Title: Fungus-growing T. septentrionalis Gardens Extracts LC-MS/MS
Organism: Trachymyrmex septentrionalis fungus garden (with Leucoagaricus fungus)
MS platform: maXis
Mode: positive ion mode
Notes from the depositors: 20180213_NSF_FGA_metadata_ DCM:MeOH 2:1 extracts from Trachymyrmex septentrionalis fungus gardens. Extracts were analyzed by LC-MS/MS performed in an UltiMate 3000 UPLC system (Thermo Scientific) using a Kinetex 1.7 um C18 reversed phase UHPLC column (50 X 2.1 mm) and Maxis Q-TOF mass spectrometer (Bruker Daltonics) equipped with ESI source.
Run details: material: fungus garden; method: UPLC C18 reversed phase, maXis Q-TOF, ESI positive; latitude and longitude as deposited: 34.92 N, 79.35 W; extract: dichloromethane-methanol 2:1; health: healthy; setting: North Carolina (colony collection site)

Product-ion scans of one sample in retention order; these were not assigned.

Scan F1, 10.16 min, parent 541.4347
102.0884 <0.03>;
107.0805 <0.04>;
120.9669 <0.07>;
168.0301 <0.03>;
199.9387 <0.04>;
243.1103 <0.04>;
256.2600 <0.03>;
258.2298 <0.04>;
261.1209 <0.37>;
262.1248 <0.04>;
263.1284 <0.03>;
283.2796 <0.03>;
339.1614 <0.03>;
400.2200 <0.03>;
401.1351 <0.04>;
401.2766 <0.90>;
401.3435 <0.03>;
402.2808 <0.28>;
403.2758 <0.05>;
524.4621 <0.04>;
539.4272 <0.03>;
541.4340 <1.00>

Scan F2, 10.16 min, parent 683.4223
105.0645 <0.20>;
279.1842 <0.16>;
327.0765 <1.00>;
353.0946 <0.80>;
431.1400 <0.39>;
453.2108 <0.73>;
454.2188 <0.24>;
479.2426 <0.77>;
480.2486 <0.24>;
493.2515 <0.18>;
542.3320 <0.17>;
557.2388 <0.18>;
557.2816 <0.48>;
558.2770 <0.36>;
563.4924 <0.18>;
579.3557 <0.54>;
580.3630 <0.19>;
605.3779 <0.59>;
606.3942 <0.24>;
636.4556 <0.20>;
681.2772 <0.18>;
683.4271 <0.98>

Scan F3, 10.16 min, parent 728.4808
109.0970 <0.12>;
209.1943 <0.11>;
259.2368 <0.29>;
327.0813 <0.28>;
363.2007 <0.10>;
384.2529 <0.12>;
384.3261 <0.19>;
431.1375 <0.26>;
453.2177 <0.20>;
479.2283 <0.26>;
557.2818 <0.26>;
558.2813 <0.19>;
559.2878 <0.14>;
579.3502 <0.26>;
605.3664 <0.17>;
683.4158 <1.00>;
684.4257 <0.45>;
684.5397 <0.12>;
685.4238 <0.13>;
725.4560 <0.17>;
726.4462 <0.16>;
728.4700 <0.30>

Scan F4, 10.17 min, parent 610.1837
147.0635 <0.19>;
149.0431 <0.28>;
167.0538 <0.21>;
168.0547 <0.27>;
175.0101 <0.24>;
221.0871 <0.38>;
231.0752 <0.30>;
239.0953 <0.71>;
266.9977 <0.95>;
268.9999 <0.19>;
281.0499 <0.40>;
285.0074 <0.56>;
299.0633 <0.76>;
301.0612 <0.15>;
326.9718 <0.20>;
355.0689 <1.00>;
356.0766 <0.61>;
357.0712 <0.53>;
400.9895 <0.28>;
402.9810 <0.16>;
419.0159 <0.17>;
420.9841 <0.16>

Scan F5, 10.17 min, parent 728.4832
327.0822 <0.11>;
335.2236 <0.10>;
384.3328 <0.17>;
385.3430 <0.08>;
453.2159 <0.22>;
479.2433 <0.14>;
480.2391 <0.08>;
557.2780 <0.52>;
558.2819 <0.11>;
559.2752 <0.10>;
579.3508 <0.29>;
580.3555 <0.26>;
605.3656 <0.25>;
683.4200 <1.00>;
684.4193 <0.56>;
684.5323 <0.09>;
685.4232 <0.19>;
725.4396 <0.13>;
726.4423 <0.08>;
726.4816 <0.15>;
726.5299 <0.17>;
728.4752 <0.11>

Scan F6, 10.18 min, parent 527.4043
253.0663 <0.10>;
269.1663 <0.07>;
273.1835 <0.06>;
285.1833 <0.14>;
286.1814 <0.07>;
287.1931 <1.00>;
287.2952 <0.11>;
288.2023 <0.18>;
289.2042 <0.08>;
293.1482 <0.09>;
312.3336 <0.07>;
327.1973 <0.06>;
362.9273 <0.06>;
442.4116 <0.06>;
461.9437 <0.06>;
485.3886 <0.06>;
485.4380 <0.05>;
488.3853 <0.10>;
509.4497 <0.06>;
525.3357 <0.10>;
525.4293 <0.05>;
527.4076 <0.83>

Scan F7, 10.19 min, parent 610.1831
147.0626 <0.18>;
149.0421 <0.27>;
151.0425 <0.14>;
223.0914 <0.14>;
225.0448 <0.18>;
231.0812 <0.47>;
239.0916 <0.33>;
240.0944 <0.26>;
266.9946 <0.18>;
279.7226 <0.15>;
285.0104 <0.32>;
287.1317 <0.22>;
287.1938 <0.18>;
299.0601 <0.36>;
299.2550 <0.35>;
355.0695 <1.00>;
356.0659 <0.40>;
357.0694 <0.23>;
400.9806 <0.48>;
401.9789 <0.23>;
418.9928 <0.18>;
541.4464 <0.24>

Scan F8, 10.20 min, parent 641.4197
97.1047 <0.08>;
101.0708 <0.05>;
119.0496 <0.06>;
124.0859 <0.24>;
125.0787 <0.09>;
126.0144 <0.04>;
130.0782 <0.05>;
146.9846 <0.05>;
169.9942 <0.05>;
174.0757 <0.06>;
185.1218 <0.05>;
253.1580 <0.06>;
271.1104 <0.04>;
288.1179 <0.05>;
310.3023 <0.04>;
340.2305 <0.04>;
471.3069 <0.05>;
505.2935 <0.88>;
506.2921 <0.28>;
507.3048 <0.12>;
638.4999 <0.05>;
641.4182 <1.00>

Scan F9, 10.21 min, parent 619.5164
98.0700 <0.08>;
101.0700 <0.36>;
102.1244 <0.08>;
167.0138 <0.08>;
211.0768 <0.07>;
247.9263 <0.09>;
287.9426 <0.07>;
289.9451 <0.10>;
291.9441 <0.09>;
371.9734 <0.07>;
391.9886 <0.07>;
393.9698 <0.32>;
396.9524 <0.08>;
413.9748 <0.24>;
455.9866 <0.26>;
457.9736 <0.09>;
475.9931 <0.18>;
476.9967 <0.15>;
477.9909 <0.41>;
540.0075 <1.00>;
558.0146 <0.36>;
617.4741 <0.18>

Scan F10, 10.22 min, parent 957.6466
268.1237 <0.06>;
307.2612 <0.07>;
375.2232 <0.07>;
388.2723 <0.06>;
523.0117 <0.05>;
544.3406 <0.10>;
555.1086 <0.04>;
564.2247 <0.04>;
571.4495 <0.04>;
610.4093 <0.05>;
645.3349 <0.09>;
711.4887 <0.05>;
744.3904 <0.04>;
828.4000 <0.04>;
887.4390 <0.03>;
887.6172 <0.07>;
893.6138 <0.04>;
911.5829 <0.04>;
925.1578 <0.04>;
955.0830 <0.06>;
956.1254 <0.04>;
957.6511 <1.00>

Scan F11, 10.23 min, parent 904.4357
130.9387 <0.11>;
149.1314 <0.09>;
170.9695 <1.00>;
181.0456 <0.44>;
181.0725 <0.12>;
213.0150 <0.66>;
214.0201 <0.12>;
214.9890 <0.12>;
215.0181 <0.11>;
255.0608 <0.20>;
266.9101 <0.68>;
268.9020 <0.22>;
297.1093 <0.22>;
339.1747 <0.12>;
340.9292 <0.22>;
341.9333 <0.10>;
690.4757 <0.20>;
690.9731 <0.10>;
692.4747 <0.10>;
745.5500 <0.11>;
902.1179 <0.16>;
902.5909 <0.13>

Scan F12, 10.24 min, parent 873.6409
181.1219 <0.03>;
233.1294 <0.03>;
257.1798 <0.03>;
290.8717 <0.02>;
307.2596 <0.04>;
336.9840 <0.03>;
383.2108 <0.03>;
461.2124 <0.03>;
461.3057 <0.02>;
515.2758 <0.03>;
593.2374 <0.03>;
593.2813 <0.03>;
600.3857 <0.03>;
607.0815 <0.03>;
641.9330 <0.03>;
736.8046 <0.02>;
741.3211 <0.03>;
825.6279 <0.03>;
869.6078 <0.03>;
871.5625 <0.03>;
871.6379 <0.06>;
873.6447 <1.00>

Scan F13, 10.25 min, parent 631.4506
137.1317 <0.05>;
164.0654 <0.06>;
170.9930 <0.06>;
193.1031 <0.06>;
232.1311 <0.07>;
253.1697 <0.07>;
300.2817 <0.06>;
309.1204 <0.08>;
321.2403 <0.07>;
365.0379 <0.06>;
449.2835 <0.17>;
558.0211 <0.06>;
563.4163 <0.06>;
563.4649 <1.00>;
563.8015 <0.05>;
564.4724 <0.43>;
589.4409 <0.23>;
590.4348 <0.11>;
627.6103 <0.06>;
629.4556 <0.38>;
629.5785 <0.08>;
631.4597 <0.11>

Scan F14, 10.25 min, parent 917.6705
217.1124 <0.05>;
238.1067 <0.05>;
333.1146 <0.07>;
335.2043 <0.04>;
341.1755 <0.05>;
350.0401 <0.06>;
540.3615 <0.05>;
676.4521 <0.05>;
697.4516 <0.07>;
753.4183 <0.07>;
759.5463 <0.04>;
776.8011 <0.08>;
803.5158 <0.04>;
884.5451 <0.04>;
898.5475 <0.06>;
913.5669 <0.07>;
914.5657 <0.05>;
915.0889 <0.07>;
915.6125 <0.07>;
915.6768 <0.07>;
916.1441 <0.04>;
917.6827 <1.00>

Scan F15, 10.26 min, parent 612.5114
169.0229 <0.05>;
175.0134 <0.35>;
214.0686 <0.04>;
214.1619 <0.06>;
231.0778 <1.00>;
232.0835 <0.23>;
239.0997 <0.05>;
263.2401 <0.08>;
285.0124 <0.04>;
287.1386 <0.31>;
300.2533 <0.05>;
303.0581 <0.05>;
319.1677 <0.05>;
345.2240 <0.05>;
418.9875 <0.05>;
427.2887 <0.08>;
428.3007 <0.07>;
513.3720 <0.05>;
514.3348 <0.06>;
569.3931 <0.05>;
573.8715 <0.05>;
609.4672 <0.04>

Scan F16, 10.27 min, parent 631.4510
113.0668 <0.09>;
115.0912 <0.08>;
189.0886 <0.07>;
205.1164 <0.07>;
243.1398 <0.08>;
280.2046 <0.13>;
287.1803 <0.08>;
309.1151 <0.19>;
310.1319 <0.10>;
412.4434 <0.08>;
449.2189 <0.08>;
449.2770 <0.18>;
450.2963 <0.11>;
563.4612 <1.00>;
564.4523 <0.18>;
564.4749 <0.21>;
589.4304 <0.44>;
589.5598 <0.07>;
590.4524 <0.15>;
622.0154 <0.18>;
629.3939 <0.07>;
629.4536 <0.53>

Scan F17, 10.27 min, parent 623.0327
167.9994 <0.12>;
289.9401 <0.23>;
290.9150 <0.08>;
291.9243 <0.08>;
331.9565 <0.08>;
353.9502 <0.09>;
371.9754 <0.11>;
393.9672 <0.30>;
413.9747 <0.16>;
433.9754 <0.08>;
455.9760 <0.33>;
457.9821 <0.09>;
476.0013 <0.11>;
477.9862 <0.50>;
494.0019 <0.09>;
539.9221 <0.11>;
540.0044 <1.00>;
541.0002 <0.10>;
557.9631 <0.10>;
558.0098 <0.43>;
621.5081 <0.08>;
623.0292 <0.99>

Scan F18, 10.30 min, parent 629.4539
110.0755 <0.03>;
117.9606 <0.03>;
124.0884 <0.03>;
140.1698 <0.02>;
167.0854 <0.02>;
209.0865 <0.02>;
213.1261 <0.03>;
287.1522 <0.02>;
309.1298 <0.02>;
347.2554 <0.02>;
364.2560 <0.02>;
374.2960 <0.02>;
449.2708 <0.05>;
450.2812 <0.04>;
542.4177 <0.02>;
563.4501 <0.08>;
589.4297 <0.09>;
590.4604 <0.02>;
622.0360 <0.02>;
627.4274 <0.02>;
627.5404 <0.05>;
629.4545 <1.00>

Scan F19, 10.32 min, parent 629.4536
124.0858 <0.01>;
202.1662 <0.01>;
217.1124 <0.02>;
238.2598 <0.01>;
258.2429 <0.01>;
299.1627 <0.01>;
308.2902 <0.01>;
325.2181 <0.01>;
327.2415 <0.02>;
411.1914 <0.01>;
449.2720 <0.01>;
450.2795 <0.01>;
559.3320 <0.01>;
563.4716 <0.06>;
575.1631 <0.01>;
586.4789 <0.01>;
589.3746 <0.01>;
589.4344 <0.03>;
594.3304 <0.01>;
626.5559 <0.01>;
627.5010 <0.01>;
629.4575 <1.00>

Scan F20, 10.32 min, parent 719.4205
163.0325 <0.04>;
334.2429 <0.05>;
388.2887 <0.04>;
495.2755 <0.23>;
496.2635 <0.05>;
496.2912 <0.04>;
551.3298 <0.32>;
552.1595 <0.04>;
552.3279 <0.06>;
607.3995 <0.12>;
608.4090 <0.05>;
651.4299 <0.08>;
652.4513 <0.05>;
663.4569 <0.12>;
664.4493 <0.05>;
665.1854 <0.04>;
716.1707 <0.08>;
716.4943 <0.07>;
717.1447 <0.04>;
717.4453 <0.07>;
717.5085 <0.09>;
719.4233 <1.00>

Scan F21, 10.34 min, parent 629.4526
124.0837 <0.04>;
229.0473 <0.04>;
266.1776 <0.04>;
321.2292 <0.03>;
326.2252 <0.05>;
347.1966 <0.04>;
349.3232 <0.03>;
371.1131 <0.03>;
392.1902 <0.03>;
527.3832 <0.04>;
545.3725 <0.03>;
563.4589 <0.16>;
563.5069 <0.03>;
565.4761 <0.03>;
571.4842 <0.03>;
585.3868 <0.04>;
589.0340 <0.03>;
589.4255 <0.04>;
591.4333 <0.04>;
621.9818 <0.05>;
623.0508 <0.04>;
629.4556 <1.00>

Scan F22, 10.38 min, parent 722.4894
439.2029 <0.04>;
495.2626 <0.14>;
496.2745 <0.07>;
551.3257 <0.18>;
552.3370 <0.06>;
553.3279 <0.02>;
607.3905 <0.16>;
608.3967 <0.06>;
663.4484 <0.09>;
664.4606 <0.03>;
685.4363 <1.00>;
685.5453 <0.02>;
686.4413 <0.06>;
719.4188 <0.13>;
720.4270 <0.13>

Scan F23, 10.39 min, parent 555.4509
98.0964 <0.12>;
135.1001 <0.06>;
167.0724 <0.14>;
230.1160 <0.09>;
275.1383 <0.21>;
302.1150 <0.16>;
401.2753 <0.41>;
402.2899 <0.17>;
415.2942 <0.58>;
416.2886 <0.09>;
463.4268 <0.07>;
474.8297 <0.06>;
514.4147 <0.09>;
523.5028 <0.07>;
536.3915 <0.12>;
538.5167 <0.09>;
552.6387 <0.08>;
553.3636 <0.13>;
553.4644 <0.06>;
555.4518 <1.00>

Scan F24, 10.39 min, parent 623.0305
101.0738 <0.09>;
188.0376 <0.08>;
267.9388 <0.08>;
269.9334 <0.09>;
331.9532 <0.14>;
349.9534 <0.11>;
371.9675 <0.09>;
392.9722 <0.07>;
393.9673 <0.11>;
413.9797 <0.15>;
415.9715 <0.14>;
455.9889 <0.19>;
475.9933 <0.19>;
477.9851 <0.29>;
478.9968 <0.08>;
493.9920 <0.08>;
508.3832 <0.08>;
540.0102 <0.67>;
540.0765 <0.12>;
558.0213 <0.26>;
619.4852 <0.07>;
623.0309 <1.00>

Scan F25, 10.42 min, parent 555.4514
120.9603 <0.08>;
185.1350 <0.08>;
220.2020 <0.16>;
261.1245 <0.36>;
271.1516 <0.08>;
275.1349 <0.10>;
297.0268 <0.11>;
307.0946 <0.09>;
372.9674 <0.08>;
380.4214 <0.08>;
401.2322 <0.10>;
401.2767 <0.37>;
402.2816 <0.09>;
415.2881 <0.18>;
417.3014 <0.13>;
439.2338 <0.11>;
472.2955 <0.09>;
517.4380 <0.12>;
551.2605 <0.11>;
552.6874 <0.10>;
553.8300 <0.08>;
555.4486 <1.00>

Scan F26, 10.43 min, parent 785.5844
184.0751 <0.28>;
233.0922 <0.08>;
244.1243 <0.05>;
312.1736 <0.04>;
349.2164 <0.06>;
371.2288 <0.06>;
501.3210 <0.05>;
525.3517 <0.06>;
551.3076 <0.05>;
559.5070 <0.05>;
568.2927 <0.08>;
615.4480 <0.09>;
644.4177 <0.05>;
651.3896 <0.06>;
719.4119 <0.14>;
719.9714 <0.07>;
737.6058 <0.06>;
740.4755 <0.05>;
756.1898 <0.05>;
783.2103 <0.07>;
783.5609 <0.12>;
785.5854 <1.00>

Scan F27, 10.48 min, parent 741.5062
111.1167 <0.08>;
167.9954 <0.05>;
168.9893 <0.05>;
195.0040 <0.09>;
333.1651 <0.05>;
375.1541 <0.05>;
382.1230 <0.06>;
411.2939 <0.05>;
479.2390 <0.07>;
503.4366 <0.05>;
540.4400 <0.06>;
556.5048 <0.06>;
557.2728 <0.05>;
593.3705 <0.08>;
594.3815 <0.05>;
616.9030 <0.05>;
620.3816 <0.05>;
697.3911 <0.07>;
697.4444 <0.12>;
698.4351 <0.05>;
739.5137 <0.06>;
741.5009 <1.00>

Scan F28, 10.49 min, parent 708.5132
118.0697 <0.11>;
165.1656 <0.12>;
193.1024 <0.18>;
255.1251 <0.11>;
292.9994 <0.12>;
303.2712 <0.11>;
402.3377 <0.11>;
440.2125 <0.14>;
495.2666 <0.75>;
551.3284 <1.00>;
552.3434 <0.36>;
578.9482 <0.11>;
607.3887 <0.45>;
608.3931 <0.48>;
640.9136 <0.12>;
663.4512 <0.50>;
664.4555 <0.35>;
687.1414 <0.15>;
697.4235 <0.15>;
705.4092 <0.13>;
705.4565 <0.13>;
706.5090 <0.11>

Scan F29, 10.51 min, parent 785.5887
117.0270 <0.05>;
124.0877 <0.06>;
125.0798 <0.06>;
126.1309 <0.08>;
177.1606 <0.06>;
184.0731 <0.20>;
195.1240 <0.06>;
422.1221 <0.08>;
512.3547 <0.08>;
547.0681 <0.05>;
593.5455 <0.06>;
631.5276 <0.05>;
651.4401 <0.05>;
683.0229 <0.05>;
719.4213 <0.07>;
720.4415 <0.05>;
720.6470 <0.16>;
765.8790 <0.07>;
783.1738 <0.05>;
783.5474 <0.05>;
783.6128 <0.08>;
785.5897 <1.00>

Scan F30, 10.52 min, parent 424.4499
113.9633 <0.05>;
130.1596 <0.15>;
131.1587 <0.06>;
149.0545 <0.05>;
176.9999 <0.05>;
213.1076 <0.05>;
227.0111 <0.04>;
279.1541 <0.05>;
368.3821 <0.17>;
369.3912 <0.09>;
378.2199 <0.02>;
391.1515 <0.03>;
422.3738 <0.03>;
424.4474 <1.00>

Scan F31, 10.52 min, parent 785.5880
160.0902 <0.05>;
184.0704 <0.10>;
194.9977 <0.05>;
227.1067 <0.04>;
243.0333 <0.04>;
287.1764 <0.05>;
315.1184 <0.05>;
376.1541 <0.04>;
421.1057 <0.05>;
470.3000 <0.08>;
552.3279 <0.05>;
601.3383 <0.05>;
621.4832 <0.04>;
651.4456 <0.04>;
675.3521 <0.05>;
720.6422 <0.05>;
720.6885 <0.05>;
721.6625 <0.05>;
782.5370 <0.09>;
782.8597 <0.04>;
783.2196 <0.08>;
785.5911 <1.00>

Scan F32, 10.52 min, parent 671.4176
117.9445 <0.10>;
164.0272 <0.07>;
203.1808 <0.06>;
233.1136 <0.07>;
245.1075 <0.07>;
306.0227 <0.07>;
309.1262 <0.08>;
333.1020 <0.08>;
408.2595 <0.07>;
501.2606 <0.17>;
547.3409 <0.06>;
575.4958 <0.08>;
576.5408 <0.09>;
580.5427 <0.07>;
591.3688 <0.08>;
611.5753 <0.07>;
629.4515 <0.11>;
646.4214 <0.06>;
656.3577 <0.08>;
667.5065 <0.10>;
668.4577 <0.09>;
671.4178 <1.00>

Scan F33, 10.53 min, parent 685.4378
117.9538 <0.06>;
175.1268 <0.09>;
236.2383 <0.06>;
288.1874 <0.05>;
294.1338 <0.06>;
301.2031 <0.07>;
323.1306 <0.06>;
327.0711 <0.06>;
358.2796 <0.05>;
452.9751 <0.06>;
483.4794 <0.07>;
518.1924 <0.07>;
560.2494 <0.06>;
563.5325 <0.06>;
616.5584 <0.06>;
619.4028 <0.07>;
621.4165 <0.05>;
638.7705 <0.08>;
673.3635 <0.05>;
682.2889 <0.06>;
682.6764 <0.08>;
685.4313 <1.00>

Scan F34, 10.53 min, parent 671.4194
118.0798 <0.07>;
131.0858 <0.06>;
181.1007 <0.10>;
245.1131 <0.06>;
285.2909 <0.08>;
307.1417 <0.07>;
307.2870 <0.08>;
317.0904 <0.08>;
324.9693 <0.07>;
369.1707 <0.07>;
379.3711 <0.06>;
382.3424 <0.06>;
432.0011 <0.06>;
550.3372 <0.06>;
592.3026 <0.06>;
592.3784 <0.06>;
603.4722 <0.07>;
629.4428 <0.12>;
667.5455 <0.07>;
668.4897 <0.07>;
669.3094 <0.06>;
671.4173 <1.00>

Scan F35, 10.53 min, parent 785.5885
131.0317 <0.08>;
167.9890 <0.07>;
184.0732 <0.18>;
252.1402 <0.08>;
304.1222 <0.06>;
309.1934 <0.06>;
312.6993 <0.08>;
421.1090 <0.12>;
449.1984 <0.06>;
454.9725 <0.07>;
523.3691 <0.10>;
607.3947 <0.07>;
653.4559 <0.07>;
702.9323 <0.08>;
720.6472 <0.25>;
721.6530 <0.08>;
741.5176 <0.07>;
782.1281 <0.09>;
782.1708 <0.11>;
783.5326 <0.06>;
783.5609 <0.08>;
785.5878 <1.00>

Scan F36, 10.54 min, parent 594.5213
96.0900 <0.16>;
131.0849 <0.16>;
137.1198 <0.12>;
159.1154 <0.17>;
167.9918 <0.16>;
173.1245 <0.14>;
178.9566 <0.14>;
197.1168 <0.14>;
213.0160 <0.12>;
215.0498 <0.15>;
261.2475 <0.15>;
310.3056 <0.35>;
311.3535 <0.12>;
377.3374 <0.23>;
415.3095 <0.14>;
428.4055 <0.15>;
509.2756 <0.13>;
527.4799 <0.15>;
555.4493 <0.54>;
556.4627 <0.20>;
591.5283 <0.15>;
594.5243 <1.00>

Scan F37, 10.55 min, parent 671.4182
109.0971 <0.05>;
113.1079 <0.05>;
120.9672 <0.05>;
131.0725 <0.06>;
168.0702 <0.07>;
168.9894 <0.08>;
170.0945 <0.05>;
177.1575 <0.05>;
191.0989 <0.04>;
194.0948 <0.04>;
203.1728 <0.05>;
206.9646 <0.06>;
239.1439 <0.05>;
263.2309 <0.06>;
273.1853 <0.07>;
313.0865 <0.05>;
339.2404 <0.06>;
519.4435 <0.05>;
591.3738 <0.08>;
617.0792 <0.07>;
669.4388 <0.14>;
671.4149 <1.00>

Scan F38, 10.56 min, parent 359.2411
173.1276 <0.19>;
200.1060 <0.13>;
218.1271 <0.16>;
219.1091 <0.18>;
259.0765 <0.13>;
291.1642 <0.14>;
333.1422 <0.10>;
359.2413 <1.00>

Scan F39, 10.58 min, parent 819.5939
202.0801 <0.15>;
244.0856 <0.11>;
252.1665 <0.12>;
255.2626 <0.12>;
290.0914 <0.16>;
337.3218 <0.13>;
354.0925 <0.11>;
499.0353 <0.11>;
583.2946 <0.10>;
669.3983 <0.18>;
686.4373 <0.11>;
707.4678 <0.11>;
750.2783 <0.12>;
755.4481 <0.13>;
773.4764 <0.17>;
805.8268 <0.16>;
815.8464 <0.11>;
816.9955 <0.19>;
817.5202 <0.11>;
817.5684 <0.22>;
817.6259 <0.29>;
819.5964 <1.00>

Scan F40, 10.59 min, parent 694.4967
160.9648 <0.18>;
164.0359 <0.18>;
175.0342 <0.15>;
189.0756 <0.14>;
287.2002 <0.23>;
327.0820 <0.17>;
397.1608 <0.16>;
437.1902 <0.16>;
446.2058 <0.14>;
497.1110 <0.16>;
523.2806 <0.14>;
525.3069 <0.19>;
528.3228 <0.30>;
559.5240 <0.21>;
575.5034 <0.17>;
580.3743 <0.16>;
627.4517 <0.19>;
649.4453 <1.00>;
650.4305 <0.33>;
651.4537 <0.14>;
659.3918 <0.15>;
691.4333 <0.14>

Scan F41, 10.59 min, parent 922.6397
157.1225 <0.23>;
162.0692 <0.11>;
170.9737 <0.13>;
213.0129 <0.07>;
255.0051 <0.08>;
257.0551 <0.07>;
259.1067 <0.11>;
269.8979 <0.09>;
273.2059 <0.11>;
276.9482 <0.09>;
295.1950 <0.09>;
371.1322 <0.07>;
628.4578 <0.10>;
767.6035 <0.08>;
781.5804 <0.10>;
825.6880 <0.09>;
859.6154 <0.07>;
919.6703 <0.37>;
920.2273 <0.11>;
920.6287 <0.11>;
920.6859 <0.11>;
922.6370 <1.00>

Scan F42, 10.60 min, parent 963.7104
101.0713 <0.07>;
115.0542 <0.07>;
133.9666 <0.04>;
161.1217 <0.08>;
195.0704 <0.08>;
241.0510 <0.06>;
309.2831 <0.05>;
310.2764 <0.06>;
313.3829 <0.05>;
382.1944 <0.04>;
651.4258 <0.06>;
725.0502 <0.05>;
749.0202 <0.05>;
840.3810 <0.08>;
921.0728 <0.06>;
921.9888 <0.04>;
923.1562 <0.04>;
960.1428 <0.06>;
960.6386 <0.05>;
961.1909 <0.04>;
961.6104 <0.07>;
963.7108 <1.00>

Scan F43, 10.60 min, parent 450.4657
116.1047 <0.03>;
180.1747 <0.03>;
183.0801 <0.03>;
212.2336 <0.03>;
227.9912 <0.03>;
242.2613 <0.03>;
264.9948 <0.03>;
273.9602 <0.03>;
368.3226 <0.06>;
368.3876 <1.00>;
368.4549 <0.03>;
369.3929 <0.31>;
370.3931 <0.02>;
371.2483 <0.03>;
407.3348 <0.02>;
410.4239 <0.04>;
448.3847 <0.03>;
448.4901 <0.03>;
450.4689 <0.12>

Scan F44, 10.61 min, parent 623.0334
125.9970 <0.09>;
210.1194 <0.09>;
225.9754 <0.11>;
249.1306 <0.08>;
287.9476 <0.08>;
289.9412 <0.13>;
299.1551 <0.11>;
314.2003 <0.10>;
393.9668 <0.30>;
395.9670 <0.10>;
413.9789 <0.17>;
415.9767 <0.10>;
455.9889 <0.16>;
457.0024 <0.08>;
475.9916 <0.20>;
477.9853 <0.39>;
536.4273 <0.10>;
540.0065 <0.93>;
541.0178 <0.17>;
558.0123 <0.31>;
609.0828 <0.15>;
623.0308 <1.00>

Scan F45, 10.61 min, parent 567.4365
162.0873 <0.14>;
186.1447 <0.10>;
223.0002 <0.07>;
241.1687 <0.08>;
274.1241 <0.09>;
283.2333 <0.09>;
287.1979 <0.90>;
288.1728 <0.08>;
289.2067 <0.07>;
300.0522 <0.09>;
325.2077 <0.42>;
327.2117 <0.07>;
371.9167 <0.08>;
415.2906 <0.08>;
416.2528 <0.10>;
476.1262 <0.07>;
507.3496 <0.09>;
525.4070 <0.08>;
526.4258 <0.12>;
564.5470 <0.09>;
565.4251 <0.07>;
567.4346 <1.00>

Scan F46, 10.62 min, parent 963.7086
204.9677 <0.05>;
243.1175 <0.05>;
307.2611 <0.06>;
317.1124 <0.03>;
330.1994 <0.06>;
431.2443 <0.06>;
553.1726 <0.05>;
681.1194 <0.04>;
687.1271 <0.05>;
749.0096 <0.06>;
802.9892 <0.04>;
812.5530 <0.05>;
829.3720 <0.05>;
924.1260 <0.04>;
925.8116 <0.04>;
926.5975 <0.04>;
959.7769 <0.04>;
960.2039 <0.04>;
960.5433 <0.04>;
961.0787 <0.04>;
961.1769 <0.07>;
963.7054 <1.00>

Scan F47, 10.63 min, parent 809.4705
123.1228 <0.09>;
163.0126 <0.06>;
189.1651 <0.06>;
215.1605 <0.05>;
217.1893 <0.05>;
300.2297 <0.04>;
418.1301 <0.05>;
422.3405 <0.05>;
447.3299 <0.06>;
481.1757 <0.04>;
494.5914 <0.05>;
510.0271 <0.05>;
550.3901 <0.04>;
603.5273 <0.06>;
615.0352 <0.06>;
623.3198 <0.05>;
645.3623 <0.04>;
666.8882 <0.05>;
774.5070 <0.05>;
806.4195 <0.04>;
807.5455 <0.04>;
809.4657 <1.00>

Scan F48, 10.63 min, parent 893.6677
124.0213 <0.02>;
149.1313 <0.03>;
283.2627 <0.02>;
369.0862 <0.02>;
389.1655 <0.02>;
406.2637 <0.02>;
430.2101 <0.02>;
475.0827 <0.03>;
479.3510 <0.02>;
539.2504 <0.07>;
540.2563 <0.03>;
569.4869 <0.03>;
615.2650 <0.06>;
627.0342 <0.02>;
713.6064 <0.02>;
725.8403 <0.03>;
755.4944 <0.03>;
757.5084 <0.02>;
866.1098 <0.02>;
890.7151 <0.03>;
891.9158 <0.02>;
893.6656 <1.00>

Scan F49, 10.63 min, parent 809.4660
173.0926 <0.03>;
191.0945 <0.04>;
243.2121 <0.03>;
249.0334 <0.03>;
283.0887 <0.05>;
295.0908 <0.03>;
299.0678 <0.04>;
327.0715 <0.03>;
426.7652 <0.04>;
545.4096 <0.04>;
577.4667 <0.03>;
578.4775 <0.03>;
640.4503 <0.03>;
643.3224 <0.04>;
669.7667 <0.05>;
671.4330 <0.08>;
723.4278 <0.03>;
735.4787 <0.05>;
745.4012 <0.04>;
806.6161 <0.04>;
806.8249 <0.05>;
809.4645 <1.00>

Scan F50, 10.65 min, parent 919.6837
141.0716 <0.05>;
157.1223 <0.02>;
226.9370 <0.03>;
255.1733 <0.03>;
260.2474 <0.02>;
282.2407 <0.02>;
300.1248 <0.02>;
307.2537 <0.04>;
309.0986 <0.02>;
309.2739 <0.02>;
310.2867 <0.02>;
311.1133 <0.02>;
312.1156 <0.03>;
321.1759 <0.02>;
349.2764 <0.03>;
417.3062 <0.02>;
448.1897 <0.02>;
687.4745 <0.02>;
787.4785 <0.03>;
885.5098 <0.02>;
916.2380 <0.03>;
919.6839 <1.00>

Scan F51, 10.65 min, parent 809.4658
109.0983 <0.03>;
115.9655 <0.03>;
138.0540 <0.04>;
168.0796 <0.03>;
192.0064 <0.04>;
205.1912 <0.03>;
215.0419 <0.03>;
226.9468 <0.03>;
287.0838 <0.04>;
311.2892 <0.04>;
374.2156 <0.03>;
394.1850 <0.03>;
443.2451 <0.03>;
552.7844 <0.04>;
568.4272 <0.04>;
604.3106 <0.03>;
721.6567 <0.03>;
750.5156 <0.03>;
792.6122 <0.03>;
807.4919 <0.04>;
807.6332 <0.03>;
809.4645 <1.00>

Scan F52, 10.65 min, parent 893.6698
125.0818 <0.09>;
269.2362 <0.08>;
282.2733 <0.08>;
284.2666 <0.10>;
299.2468 <0.07>;
329.1239 <0.08>;
367.0760 <0.08>;
369.0700 <0.10>;
458.1847 <0.07>;
495.7972 <0.13>;
539.1655 <0.09>;
539.2399 <0.09>;
615.2651 <0.10>;
619.3115 <0.09>;
645.2281 <0.10>;
657.0133 <0.07>;
681.2550 <0.07>;
738.5084 <0.08>;
834.6292 <0.08>;
874.1448 <0.09>;
891.3005 <0.08>;
893.6791 <1.00>

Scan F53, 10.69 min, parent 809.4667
138.0624 <0.04>;
143.0980 <0.03>;
159.1127 <0.02>;
188.1443 <0.02>;
212.9655 <0.02>;
214.0368 <0.03>;
307.0414 <0.02>;
321.0868 <0.03>;
327.1752 <0.02>;
329.2453 <0.02>;
459.1810 <0.02>;
655.9265 <0.02>;
663.3265 <0.02>;
681.9658 <0.02>;
689.5657 <0.02>;
715.3184 <0.02>;
769.0030 <0.02>;
775.4966 <0.02>;
789.4599 <0.02>;
807.4649 <0.02>;
807.6266 <0.04>;
809.4622 <1.00>

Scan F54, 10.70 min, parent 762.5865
135.1120 <0.16>;
156.1326 <0.10>;
201.0165 <0.15>;
232.0768 <0.16>;
262.1343 <0.13>;
317.1172 <0.10>;
334.1263 <0.14>;
380.2099 <0.26>;
411.3546 <0.19>;
494.3491 <0.23>;
505.4245 <0.11>;
520.3288 <0.12>;
577.4769 <0.12>;
591.3369 <0.10>;
604.4504 <0.16>;
604.6417 <0.11>;
606.4357 <0.12>;
650.4603 <0.31>;
690.6392 <0.23>;
691.6462 <0.14>;
736.4607 <0.12>;
762.5825 <1.00>

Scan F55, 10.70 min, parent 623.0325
109.0997 <0.20>;
115.9629 <0.15>;
185.0809 <0.23>;
243.9460 <0.13>;
247.9296 <0.15>;
248.9919 <0.18>;
270.9195 <0.13>;
287.9413 <0.16>;
372.1472 <0.14>;
379.0289 <0.17>;
395.9674 <0.14>;
415.9701 <0.20>;
445.0364 <0.18>;
455.9849 <0.33>;
476.0001 <0.43>;
477.9849 <0.64>;
540.0104 <0.98>;
554.5406 <0.16>;
558.0223 <0.29>;
587.5138 <0.16>;
621.4113 <0.31>;
623.0295 <1.00>

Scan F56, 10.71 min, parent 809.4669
158.9607 <0.02>;
198.9713 <0.03>;
201.1149 <0.02>;
220.1770 <0.02>;
242.1045 <0.02>;
269.0555 <0.02>;
287.0904 <0.02>;
296.2288 <0.02>;
311.1936 <0.02>;
319.2898 <0.02>;
365.1527 <0.02>;
400.3536 <0.02>;
478.4540 <0.02>;
573.2800 <0.02>;
628.5327 <0.02>;
653.3901 <0.02>;
654.3735 <0.02>;
805.6284 <0.03>;
806.6017 <0.02>;
807.4676 <0.02>;
807.6093 <0.03>;
809.4694 <1.00>

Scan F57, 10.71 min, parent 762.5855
122.1079 <0.45>;
128.0264 <0.32>;
163.0269 <0.33>;
231.1294 <0.35>;
245.1165 <0.46>;
354.1423 <0.32>;
371.2227 <0.34>;
418.2635 <0.87>;
420.1771 <0.36>;
420.2648 <0.38>;
448.3287 <0.35>;
493.3365 <0.32>;
494.3569 <0.75>;
495.3511 <0.45>;
608.4766 <0.34>;
650.4747 <0.95>;
651.4512 <1.00>;
691.6365 <0.52>;
758.8535 <0.47>;
759.5139 <0.59>;
759.5642 <0.41>;
760.6092 <0.41>

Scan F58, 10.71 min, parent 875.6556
115.9795 <0.03>;
159.0314 <0.02>;
186.0483 <0.02>;
221.0752 <0.02>;
288.1165 <0.02>;
307.2697 <0.03>;
310.1530 <0.03>;
355.0732 <0.03>;
559.5190 <0.02>;
580.1969 <0.03>;
592.2719 <0.04>;
594.2899 <0.03>;
625.8638 <0.03>;
711.2692 <0.02>;
809.4688 <0.02>;
810.4658 <0.02>;
843.5703 <0.02>;
845.5945 <0.03>;
872.7051 <0.02>;
873.1122 <0.04>;
873.5675 <0.04>;
875.6600 <1.00>

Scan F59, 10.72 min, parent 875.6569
121.1001 <0.02>;
123.1135 <0.01>;
162.1221 <0.01>;
173.1305 <0.01>;
196.1040 <0.01>;
244.0503 <0.01>;
333.2529 <0.01>;
356.0579 <0.01>;
393.7349 <0.01>;
442.2431 <0.01>;
444.2679 <0.01>;
459.2221 <0.01>;
535.2491 <0.01>;
594.2880 <0.01>;
809.4581 <0.02>;
810.4557 <0.01>;
872.5830 <0.01>;
873.2043 <0.01>;
873.5378 <0.01>;
873.6055 <0.01>;
873.6641 <0.02>;
875.6581 <1.00>

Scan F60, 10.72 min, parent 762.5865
172.0894 <0.16>;
181.1170 <0.22>;
184.0748 <0.12>;
184.0897 <0.16>;
220.1268 <0.13>;
265.2469 <0.18>;
270.1110 <0.21>;
306.1528 <0.13>;
318.2010 <0.14>;
336.2094 <0.14>;
352.1382 <0.29>;
366.2234 <0.12>;
380.2066 <0.24>;
426.2658 <0.17>;
461.0291 <0.12>;
492.3376 <0.22>;
538.3287 <0.17>;
606.4313 <0.17>;
650.3808 <0.16>;
650.4654 <0.35>;
747.5164 <0.14>;
762.5793 <1.00>
